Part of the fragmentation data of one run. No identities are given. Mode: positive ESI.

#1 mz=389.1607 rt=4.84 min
ion 110.040: 8
ion 135.085: 8
ion 147.081: 13
ion 158.102: 7
ion 163.067: 11
ion 165.059: 8
ion 168.083: 15
ion 174.024: 7
ion 174.971: 7
ion 178.098: 17
ion 181.056: 24
ion 181.090: 47
ion 185.084: 7
ion 189.120: 7
ion 194.092: 22
ion 209.119: 100
ion 212.151: 7
ion 233.166: 7

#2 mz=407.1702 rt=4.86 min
ion 115.056: 13
ion 126.061: 14
ion 131.087: 11
ion 137.054: 12
ion 151.074: 15
ion 152.057: 13
ion 160.092: 12
ion 161.140: 10
ion 168.079: 14
ion 178.099: 41
ion 179.067: 11
ion 181.085: 38
ion 195.099: 12
ion 196.092: 13
ion 201.161: 15
ion 209.117: 100
ion 210.120: 15
ion 223.070: 13

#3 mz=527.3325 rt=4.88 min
ion 107.092: 14
ion 137.095: 15
ion 143.106: 15
ion 159.116: 20
ion 161.093: 21
ion 167.106: 15
ion 169.050: 15
ion 176.155: 15
ion 187.149: 35
ion 193.007: 15
ion 200.074: 14
ion 207.084: 15
ion 269.194: 15
ion 293.127: 15
ion 310.190: 17
ion 360.199: 14
ion 495.973: 14
ion 527.327: 100

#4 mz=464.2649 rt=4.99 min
ion 119.048: 17
ion 121.075: 16
ion 145.106: 26
ion 148.083: 18
ion 168.076: 17
ion 169.097: 16
ion 175.126: 15
ion 187.118: 16
ion 195.116: 16
ion 197.047: 15
ion 209.120: 100
ion 215.069: 15
ion 219.061: 17
ion 223.119: 27
ion 227.037: 16
ion 241.123: 15
ion 251.165: 21
ion 409.174: 16

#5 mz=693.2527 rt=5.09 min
ion 105.084: 14
ion 157.101: 15
ion 159.115: 17
ion 179.071: 16
ion 181.088: 33
ion 193.091: 26
ion 194.097: 20
ion 203.073: 38
ion 203.099: 12
ion 209.082: 100
ion 216.079: 41
ion 232.068: 20
ion 233.120: 14
ion 247.064: 25
ion 424.150: 42
ion 425.152: 42
ion 484.171: 27
ion 507.200: 13

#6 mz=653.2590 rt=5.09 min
ion 154.086: 17
ion 159.120: 20
ion 161.060: 100
ion 161.088: 25
ion 165.097: 24
ion 178.064: 38
ion 178.095: 21
ion 181.079: 28
ion 191.067: 36
ion 193.085: 69
ion 209.086: 20
ion 211.124: 17
ion 285.905: 17
ion 286.105: 17
ion 387.163: 21
ion 396.179: 19
ion 416.165: 17
ion 437.209: 19

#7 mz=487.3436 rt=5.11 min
ion 106.071: 13
ion 107.085: 17
ion 114.092: 13
ion 135.115: 30
ion 175.150: 19
ion 177.167: 15
ion 185.129: 15
ion 189.168: 21
ion 203.183: 17
ion 205.161: 25
ion 215.146: 12
ion 219.149: 12
ion 233.150: 15
ion 274.080: 12
ion 423.343: 14
ion 441.329: 20
ion 471.283: 13
ion 487.340: 100

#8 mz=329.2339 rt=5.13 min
ion 97.097: 86
ion 109.103: 100
ion 111.033: 74
ion 136.058: 98
ion 143.077: 40
ion 175.078: 61
ion 177.163: 50
ion 186.139: 48
ion 193.029: 74
ion 212.068: 77
ion 215.123: 49
ion 229.076: 86
ion 240.113: 40
ion 241.116: 62
ion 251.061: 64
ion 267.085: 68
ion 268.124: 50
ion 270.247: 49

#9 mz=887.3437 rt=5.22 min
ion 122.058: 17
ion 147.066: 15
ion 191.145: 15
ion 193.088: 13
ion 195.115: 13
ion 199.118: 20
ion 201.051: 100
ion 207.875: 14
ion 216.078: 76
ion 218.075: 13
ion 269.144: 14
ion 309.068: 15
ion 341.128: 13
ion 455.162: 20
ion 459.208: 15
ion 757.396: 13
ion 802.039: 15
ion 885.397: 13

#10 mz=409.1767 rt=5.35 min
ion 109.067: 17
ion 123.051: 15
ion 160.083: 11
ion 168.135: 12
ion 179.105: 12
ion 183.063: 12
ion 194.095: 24
ion 195.099: 17
ion 196.094: 15
ion 199.055: 14
ion 209.118: 100
ion 210.117: 16
ion 225.107: 11
ion 267.165: 15
ion 297.178: 12
ion 323.225: 11
ion 336.153: 13
ion 409.173: 39

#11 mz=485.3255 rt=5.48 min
ion 119.087: 21
ion 121.102: 36
ion 138.072: 22
ion 159.116: 21
ion 168.860: 21
ion 173.132: 39
ion 179.104: 20
ion 183.125: 40
ion 211.067: 23
ion 213.165: 45
ion 237.163: 21
ion 335.194: 26
ion 430.075: 21
ion 439.317: 28
ion 467.308: 24
ion 483.270: 22
ion 483.325: 23
ion 485.320: 100

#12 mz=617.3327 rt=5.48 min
ion 157.096: 51
ion 158.110: 48
ion 164.095: 29
ion 170.104: 31
ion 172.116: 29
ion 209.114: 44
ion 216.988: 29
ion 231.140: 45
ion 240.175: 100
ion 257.108: 30
ion 259.158: 31
ion 290.931: 30
ion 307.182: 31
ion 386.677: 29
ion 393.962: 46
ion 539.997: 96
ion 598.182: 30
ion 615.310: 39

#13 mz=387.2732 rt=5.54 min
ion 105.069: 14
ion 109.027: 7
ion 119.049: 8
ion 121.067: 7
ion 121.101: 6
ion 124.055: 9
ion 133.065: 12
ion 134.074: 6
ion 143.101: 8
ion 150.068: 10
ion 165.093: 16
ion 177.056: 10
ion 193.087: 61
ion 194.093: 21
ion 201.173: 7
ion 301.221: 8
ion 383.159: 6
ion 387.272: 100

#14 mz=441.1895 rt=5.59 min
ion 123.098: 12
ion 144.061: 13
ion 148.044: 10
ion 162.064: 11
ion 180.070: 13
ion 181.095: 11
ion 194.142: 11
ion 209.116: 100
ion 210.119: 12
ion 216.073: 45
ion 217.084: 10
ion 234.049: 17
ion 236.956: 13
ion 237.159: 11
ion 243.103: 16
ion 286.192: 12
ion 323.250: 11
ion 423.370: 11

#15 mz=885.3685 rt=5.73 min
ion 157.102: 13
ion 159.121: 12
ion 167.105: 14
ion 183.117: 17
ion 194.081: 15
ion 213.122: 13
ion 437.199: 15
ion 441.185: 28
ion 447.241: 12
ion 560.699: 12
ion 567.269: 15
ion 618.243: 15
ion 645.257: 13
ion 812.252: 13
ion 814.417: 13
ion 825.338: 42
ion 826.344: 20
ion 885.377: 100

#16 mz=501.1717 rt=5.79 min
ion 111.118: 17
ion 125.058: 14
ion 193.065: 26
ion 193.086: 18
ion 205.090: 24
ion 216.078: 100
ion 217.088: 18
ion 221.082: 18
ion 227.079: 15
ion 228.083: 16
ion 241.080: 14
ion 257.142: 16
ion 264.094: 23
ion 290.136: 15
ion 457.190: 15
ion 457.231: 16
ion 483.309: 21
ion 499.252: 18

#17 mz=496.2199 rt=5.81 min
ion 113.095: 11
ion 133.069: 13
ion 135.086: 13
ion 137.061: 32
ion 139.045: 31
ion 151.040: 57
ion 165.054: 44
ion 179.075: 12
ion 185.042: 15
ion 191.123: 11
ion 193.048: 28
ion 193.084: 23
ion 197.085: 23
ion 199.060: 100
ion 221.116: 11
ion 225.073: 72
ion 297.223: 13
ion 379.209: 13

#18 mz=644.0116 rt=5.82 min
ion 98.993: 17
ion 161.120: 18
ion 183.071: 17
ion 190.097: 16
ion 193.084: 35
ion 205.193: 18
ion 221.057: 17
ion 264.085: 17
ion 273.098: 24
ion 301.172: 16
ion 318.161: 19
ion 325.110: 19
ion 337.271: 20
ion 557.325: 27
ion 641.319: 19
ion 641.408: 100
ion 642.416: 46
ion 644.008: 35

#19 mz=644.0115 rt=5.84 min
ion 109.064: 20
ion 145.104: 13
ion 152.896: 12
ion 172.964: 16
ion 185.045: 12
ion 195.067: 11
ion 203.117: 12
ion 209.119: 17
ion 242.079: 13
ion 315.132: 16
ion 365.145: 12
ion 423.187: 14
ion 459.322: 19
ion 549.129: 17
ion 562.018: 11
ion 641.398: 100
ion 642.408: 49
ion 644.012: 12

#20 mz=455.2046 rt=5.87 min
ion 116.884: 15
ion 133.104: 25
ion 137.059: 17
ion 161.095: 18
ion 165.005: 15
ion 173.072: 14
ion 175.112: 15
ion 185.137: 18
ion 195.097: 14
ion 204.071: 18
ion 215.067: 100
ion 216.076: 18
ion 221.118: 16
ion 229.111: 17
ion 231.092: 27
ion 246.085: 39
ion 438.277: 14
ion 455.207: 30

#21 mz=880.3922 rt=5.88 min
ion 138.127: 8
ion 181.096: 11
ion 193.090: 12
ion 209.114: 15
ion 223.090: 8
ion 227.136: 8
ion 319.228: 9
ion 354.239: 8
ion 378.067: 7
ion 379.252: 11
ion 520.270: 9
ion 600.726: 8
ion 640.305: 9
ion 760.346: 9
ion 820.373: 17
ion 821.375: 8
ion 821.403: 9
ion 880.388: 100

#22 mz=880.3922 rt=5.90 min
ion 123.116: 9
ion 143.042: 9
ion 167.069: 12
ion 207.217: 9
ion 209.115: 8
ion 231.058: 13
ion 314.194: 8
ion 319.232: 8
ion 323.201: 8
ion 378.241: 18
ion 438.273: 15
ion 447.230: 8
ion 760.364: 11
ion 761.335: 11
ion 820.378: 31
ion 821.379: 14
ion 867.347: 8
ion 880.392: 100

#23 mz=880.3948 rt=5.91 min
ion 153.091: 14
ion 159.115: 15
ion 195.095: 13
ion 213.135: 14
ion 216.080: 13
ion 221.114: 14
ion 223.106: 15
ion 339.186: 14
ion 378.243: 16
ion 392.134: 14
ion 441.293: 13
ion 700.301: 28
ion 782.349: 15
ion 798.359: 13
ion 820.379: 21
ion 821.397: 30
ion 878.408: 14
ion 880.399: 100

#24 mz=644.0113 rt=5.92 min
ion 137.048: 14
ion 168.082: 19
ion 181.047: 43
ion 181.086: 22
ion 182.054: 14
ion 186.986: 15
ion 194.099: 24
ion 209.118: 100
ion 210.083: 14
ion 210.113: 16
ion 219.096: 15
ion 237.080: 16
ion 263.028: 14
ion 394.228: 19
ion 394.259: 24
ion 602.044: 17
ion 609.317: 21
ion 641.376: 15

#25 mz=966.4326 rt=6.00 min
ion 119.086: 7
ion 193.052: 13
ion 209.115: 13
ion 211.111: 7
ion 231.129: 8
ion 248.165: 8
ion 273.111: 9
ion 319.169: 8
ion 404.266: 14
ion 499.288: 9
ion 523.129: 8
ion 537.209: 8
ion 545.247: 8
ion 846.451: 13
ion 847.396: 15
ion 906.416: 22
ion 907.415: 14
ion 966.437: 100

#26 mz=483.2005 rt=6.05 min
ion 105.070: 13
ion 124.054: 6
ion 133.066: 12
ion 161.061: 8
ion 165.093: 30
ion 166.093: 6
ion 193.088: 100
ion 194.091: 18
ion 208.113: 11

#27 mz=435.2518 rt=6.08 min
ion 95.046: 21
ion 95.094: 21
ion 98.985: 22
ion 107.087: 29
ion 109.108: 21
ion 113.063: 17
ion 123.118: 18
ion 135.125: 19
ion 145.103: 19
ion 148.123: 16
ion 152.158: 16
ion 163.141: 18
ion 191.183: 16
ion 263.235: 29
ion 313.243: 15
ion 317.165: 22
ion 337.274: 100
ion 338.279: 33

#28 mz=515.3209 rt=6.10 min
ion 119.082: 8
ion 121.105: 8
ion 125.093: 9
ion 147.082: 8
ion 155.109: 10
ion 162.089: 10
ion 165.096: 10
ion 189.163: 8
ion 203.106: 8
ion 209.118: 10
ion 241.143: 31
ion 257.157: 9
ion 261.187: 8
ion 266.141: 9
ion 297.169: 34
ion 349.258: 8
ion 480.311: 8
ion 515.321: 100

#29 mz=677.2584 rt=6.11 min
ion 118.044: 8
ion 119.090: 5
ion 123.044: 5
ion 166.093: 4
ion 181.086: 14
ion 191.076: 4
ion 193.086: 100
ion 194.093: 16
ion 203.029: 7
ion 203.068: 13
ion 205.048: 6
ion 216.076: 45
ion 247.060: 5
ion 385.160: 5
ion 408.147: 12
ion 409.158: 7
ion 424.152: 9
ion 425.158: 5

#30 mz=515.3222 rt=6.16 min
ion 95.052: 15
ion 95.083: 14
ion 97.067: 19
ion 123.077: 16
ion 133.017: 13
ion 133.064: 16
ion 157.096: 13
ion 163.060: 14
ion 166.081: 29
ion 177.093: 15
ion 193.089: 14
ion 194.102: 14
ion 207.111: 16
ion 311.155: 15
ion 343.189: 14
ion 445.260: 15
ion 497.338: 14
ion 515.315: 100

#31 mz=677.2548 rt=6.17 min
ion 108.017: 8
ion 165.088: 11
ion 181.095: 8
ion 193.087: 100
ion 194.090: 11
ion 209.116: 10
ion 216.075: 56
ion 217.079: 22
ion 221.055: 15
ion 241.085: 8
ion 393.134: 8
ion 408.162: 20
ion 424.144: 11
ion 425.189: 9
ion 448.142: 8
ion 476.296: 8
ion 617.240: 15
ion 618.234: 10

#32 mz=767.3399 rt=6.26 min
ion 209.117: 4
ion 365.136: 100
ion 366.140: 23
ion 425.194: 12

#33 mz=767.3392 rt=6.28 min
ion 209.120: 7
ion 365.137: 100
ion 366.141: 20
ion 425.195: 12

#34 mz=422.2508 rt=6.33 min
ion 157.107: 8
ion 174.043: 8
ion 177.093: 26
ion 181.087: 12
ion 183.079: 11
ion 194.093: 32
ion 195.070: 9
ion 209.120: 100
ion 210.120: 15
ion 216.079: 29
ion 228.145: 9
ion 229.014: 8
ion 250.078: 9
ion 250.106: 21
ion 251.089: 18
ion 362.227: 24
ion 381.224: 26
ion 422.251: 44

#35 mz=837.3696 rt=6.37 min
ion 143.085: 8
ion 165.099: 9
ion 171.081: 7
ion 181.084: 18
ion 197.084: 7
ion 204.074: 7
ion 209.117: 100
ion 312.168: 7
ion 313.101: 9
ion 325.170: 7
ion 346.136: 11
ion 356.117: 7
ion 417.173: 7
ion 417.245: 8
ion 517.191: 7
ion 580.019: 7
ion 658.338: 8
ion 703.406: 7

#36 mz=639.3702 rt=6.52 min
ion 156.027: 9
ion 184.073: 41
ion 185.043: 8
ion 195.106: 11
ion 201.152: 8
ion 209.086: 9
ion 235.098: 8
ion 399.244: 10
ion 421.224: 11
ion 435.237: 37
ion 451.273: 12
ion 551.295: 8
ion 602.024: 9
ion 607.345: 100
ion 608.349: 49
ion 610.354: 8
ion 637.385: 10
ion 639.374: 55

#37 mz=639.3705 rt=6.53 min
ion 109.104: 9
ion 184.074: 10
ion 193.089: 9
ion 196.108: 9
ion 209.116: 11
ion 210.091: 9
ion 211.092: 16
ion 227.127: 11
ion 229.080: 8
ion 419.253: 9
ion 421.219: 10
ion 435.236: 21
ion 436.233: 18
ion 451.269: 13
ion 607.344: 100
ion 608.351: 30
ion 609.347: 14
ion 639.376: 76

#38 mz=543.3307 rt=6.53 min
ion 108.091: 25
ion 129.072: 34
ion 131.088: 33
ion 135.117: 53
ion 145.099: 33
ion 147.118: 30
ion 157.099: 26
ion 159.118: 59
ion 161.130: 29
ion 175.154: 24
ion 177.131: 43
ion 183.118: 23
ion 184.074: 24
ion 201.167: 41
ion 219.176: 100
ion 227.174: 29
ion 229.132: 26
ion 283.168: 22

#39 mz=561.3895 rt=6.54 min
ion 108.089: 49
ion 131.088: 62
ion 133.104: 81
ion 135.079: 49
ion 146.106: 49
ion 171.115: 48
ion 179.084: 71
ion 189.083: 100
ion 189.101: 64
ion 200.118: 60
ion 202.165: 53
ion 219.179: 93
ion 228.102: 55
ion 287.179: 49
ion 311.203: 97
ion 390.681: 58
ion 448.244: 51
ion 528.383: 50

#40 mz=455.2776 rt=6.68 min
ion 145.105: 6
ion 151.152: 5
ion 153.122: 7
ion 157.083: 7
ion 161.109: 6
ion 177.166: 6
ion 195.071: 6
ion 200.088: 7
ion 201.159: 6
ion 203.194: 6
ion 209.129: 8
ion 215.184: 7
ion 229.206: 6
ion 251.113: 7
ion 289.193: 6
ion 339.214: 5
ion 418.365: 6
ion 455.274: 100

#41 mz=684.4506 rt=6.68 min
ion 125.006: 9
ion 144.067: 9
ion 175.109: 11
ion 179.073: 9
ion 184.075: 100
ion 193.086: 23
ion 209.119: 10
ion 224.136: 13
ion 225.052: 10
ion 266.213: 14
ion 284.222: 11
ion 288.086: 8
ion 325.250: 14
ion 328.105: 9
ion 404.264: 9
ion 422.271: 24
ion 482.150: 9
ion 684.444: 10

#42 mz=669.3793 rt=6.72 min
ion 165.095: 6
ion 193.084: 7
ion 209.112: 11
ion 221.124: 12
ion 227.111: 9
ion 435.234: 12
ion 436.236: 9
ion 451.229: 15
ion 481.267: 11
ion 523.281: 10
ion 540.011: 8
ion 622.025: 100
ion 623.029: 10
ion 637.351: 39
ion 638.347: 7
ion 667.295: 8
ion 667.430: 8
ion 669.378: 40

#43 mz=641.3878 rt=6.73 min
ion 115.042: 17
ion 119.085: 32
ion 157.100: 22
ion 165.095: 37
ion 171.050: 18
ion 195.120: 16
ion 265.069: 19
ion 265.130: 17
ion 322.089: 19
ion 338.274: 17
ion 342.223: 21
ion 425.779: 19
ion 447.313: 22
ion 481.304: 17
ion 509.360: 17
ion 578.508: 21
ion 639.405: 39
ion 641.380: 100

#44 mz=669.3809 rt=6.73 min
ion 173.137: 9
ion 184.076: 8
ion 193.085: 17
ion 207.100: 11
ion 209.118: 9
ion 211.096: 8
ion 217.077: 8
ion 221.123: 13
ion 291.175: 7
ion 435.230: 24
ion 449.251: 8
ion 450.241: 7
ion 451.230: 20
ion 622.031: 100
ion 623.033: 12
ion 637.355: 45
ion 638.360: 15
ion 669.384: 76

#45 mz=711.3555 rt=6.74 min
ion 107.087: 14
ion 130.078: 15
ion 131.083: 15
ion 163.113: 15
ion 173.099: 16
ion 184.075: 29
ion 189.101: 14
ion 191.109: 14
ion 193.088: 21
ion 217.123: 100
ion 218.125: 19
ion 235.125: 15
ion 279.125: 16
ion 295.152: 18
ion 309.240: 14
ion 457.207: 16
ion 651.343: 29
ion 709.453: 15

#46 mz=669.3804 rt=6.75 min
ion 95.087: 7
ion 108.085: 7
ion 151.076: 9
ion 193.088: 14
ion 207.138: 7
ion 211.150: 8
ion 219.183: 7
ion 234.087: 8
ion 477.988: 7
ion 540.005: 8
ion 622.035: 100
ion 623.032: 15
ion 637.358: 30
ion 637.632: 7
ion 665.349: 8
ion 666.368: 14
ion 667.454: 7
ion 669.384: 28

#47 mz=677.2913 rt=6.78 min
ion 133.111: 12
ion 145.103: 16
ion 161.064: 12
ion 165.091: 15
ion 181.088: 16
ion 184.075: 26
ion 193.084: 100
ion 208.113: 12
ion 209.095: 17
ion 209.118: 59
ion 216.075: 13
ion 258.147: 13
ion 376.263: 12
ion 393.133: 16
ion 403.198: 16
ion 409.157: 19
ion 617.252: 14
ion 675.366: 13

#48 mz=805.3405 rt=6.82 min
ion 145.102: 5
ion 184.073: 11
ion 193.087: 24
ion 216.075: 100
ion 217.088: 12
ion 225.103: 6
ion 234.083: 6
ion 246.082: 7
ion 247.094: 14
ion 275.089: 6
ion 293.142: 6
ion 409.161: 24
ion 410.177: 5
ion 469.179: 7
ion 499.196: 30
ion 500.185: 11
ion 552.226: 9
ion 805.336: 17

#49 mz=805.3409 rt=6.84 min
ion 163.043: 21
ion 167.070: 22
ion 184.074: 30
ion 193.088: 49
ion 203.112: 34
ion 209.117: 44
ion 216.077: 100
ion 221.124: 28
ion 297.156: 26
ion 329.119: 23
ion 399.209: 24
ion 409.155: 56
ion 469.180: 29
ion 499.190: 54
ion 529.320: 21
ion 552.235: 28
ion 784.461: 21
ion 805.334: 71

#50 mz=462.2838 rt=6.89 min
ion 105.074: 16
ion 123.083: 26
ion 150.125: 14
ion 153.049: 17
ion 184.064: 16
ion 191.105: 25
ion 197.098: 16
ion 208.136: 36
ion 209.138: 17
ion 214.173: 18
ion 217.156: 27
ion 226.145: 34
ion 286.024: 22
ion 290.145: 29
ion 350.165: 28
ion 351.165: 21
ion 402.264: 24
ion 462.285: 100

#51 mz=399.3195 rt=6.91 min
ion 105.068: 64
ion 121.105: 78
ion 133.969: 36
ion 157.100: 60
ion 160.954: 55
ion 165.082: 57
ion 177.092: 55
ion 181.132: 100
ion 203.181: 82
ion 209.133: 82
ion 211.206: 48
ion 232.959: 70
ion 233.116: 54
ion 259.087: 44
ion 316.000: 47
ion 318.212: 53
ion 319.193: 70
ion 337.205: 46

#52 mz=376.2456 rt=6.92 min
ion 105.073: 18
ion 115.958: 8
ion 180.091: 10
ion 181.096: 14
ion 194.099: 12
ion 199.113: 15
ion 204.097: 12
ion 205.103: 9
ion 215.108: 8
ion 264.118: 20
ion 264.201: 14
ion 313.120: 9
ion 316.217: 12
ion 376.250: 100

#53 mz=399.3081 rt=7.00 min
ion 129.075: 8
ion 143.090: 7
ion 149.133: 9
ion 149.990: 7
ion 155.071: 9
ion 178.101: 8
ion 184.072: 13
ion 186.969: 12
ion 195.086: 8
ion 197.154: 8
ion 209.127: 10
ion 240.185: 7
ion 247.933: 8
ion 285.106: 9
ion 285.305: 7
ion 356.067: 10
ion 361.299: 8
ion 399.310: 100

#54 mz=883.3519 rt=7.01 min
ion 178.097: 8
ion 184.070: 9
ion 193.086: 31
ion 194.087: 10
ion 201.060: 9
ion 209.116: 17
ion 216.073: 8
ion 221.119: 25
ion 301.177: 9
ion 324.141: 13
ion 355.151: 22
ion 378.148: 8
ion 413.154: 13
ion 570.223: 24
ion 571.224: 12
ion 630.240: 100
ion 631.250: 30
ion 632.245: 7

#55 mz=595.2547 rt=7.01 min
ion 123.113: 9
ion 131.088: 12
ion 181.045: 8
ion 235.100: 9
ion 315.232: 9
ion 386.254: 8
ion 400.158: 8
ion 452.222: 8
ion 492.213: 9
ion 507.187: 14
ion 535.231: 49
ion 536.231: 16
ion 553.283: 84
ion 554.277: 20
ion 593.284: 12
ion 593.326: 20
ion 593.366: 10
ion 595.257: 100

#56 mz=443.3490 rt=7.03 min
ion 107.088: 10
ion 111.111: 12
ion 145.100: 12
ion 147.117: 13
ion 151.076: 10
ion 157.097: 11
ion 161.136: 14
ion 173.094: 14
ion 175.063: 12
ion 175.149: 15
ion 178.062: 14
ion 189.132: 11
ion 201.119: 11
ion 209.138: 11
ion 217.165: 13
ion 380.317: 11
ion 399.318: 10
ion 443.347: 100

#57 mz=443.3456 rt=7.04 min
ion 107.088: 74
ion 117.031: 65
ion 129.072: 67
ion 131.083: 64
ion 144.115: 100
ion 147.120: 79
ion 149.131: 74
ion 190.118: 60
ion 201.128: 56
ion 209.114: 54
ion 211.142: 70
ion 217.106: 64
ion 232.212: 64
ion 244.160: 58
ion 256.185: 56
ion 271.217: 89
ion 307.244: 58
ion 341.247: 55

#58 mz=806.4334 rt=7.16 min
ion 145.105: 21
ion 166.101: 13
ion 184.072: 63
ion 199.142: 13
ion 209.119: 19
ion 210.122: 13
ion 219.168: 15
ion 309.165: 13
ion 313.206: 13
ion 317.166: 12
ion 331.221: 17
ion 347.178: 14
ion 347.326: 12
ion 530.849: 15
ion 746.395: 13
ion 746.456: 13
ion 751.412: 18
ion 806.428: 100

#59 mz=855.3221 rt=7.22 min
ion 193.087: 44
ion 207.098: 8
ion 209.121: 13
ion 216.078: 17
ion 223.135: 6
ion 232.129: 6
ion 283.014: 6
ion 507.271: 6
ion 571.219: 9
ion 587.220: 6
ion 601.223: 8
ion 602.252: 17
ion 603.215: 38
ion 604.227: 13
ion 795.286: 10
ion 795.351: 10
ion 853.444: 7
ion 855.317: 100

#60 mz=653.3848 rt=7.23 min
ion 208.122: 14
ion 216.078: 17
ion 223.129: 26
ion 235.125: 18
ion 243.119: 12
ion 251.072: 12
ion 435.233: 20
ion 479.193: 35
ion 481.282: 39
ion 495.309: 25
ion 575.231: 17
ion 577.210: 12
ion 591.250: 16
ion 604.223: 14
ion 623.246: 17
ion 635.242: 33
ion 651.286: 16
ion 653.383: 100

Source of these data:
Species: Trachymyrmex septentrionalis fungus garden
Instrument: maXis
Extract: DCM:MeOH 2:1
Method: C18 UHPLC, maXis Q-TOF ESI
Material: fungus garden
Study: 20180213 NSF FGA metadata MassIVE
Keywords: Fungus-growing Ants, Trachymyrmex septentrionalis
MassIVE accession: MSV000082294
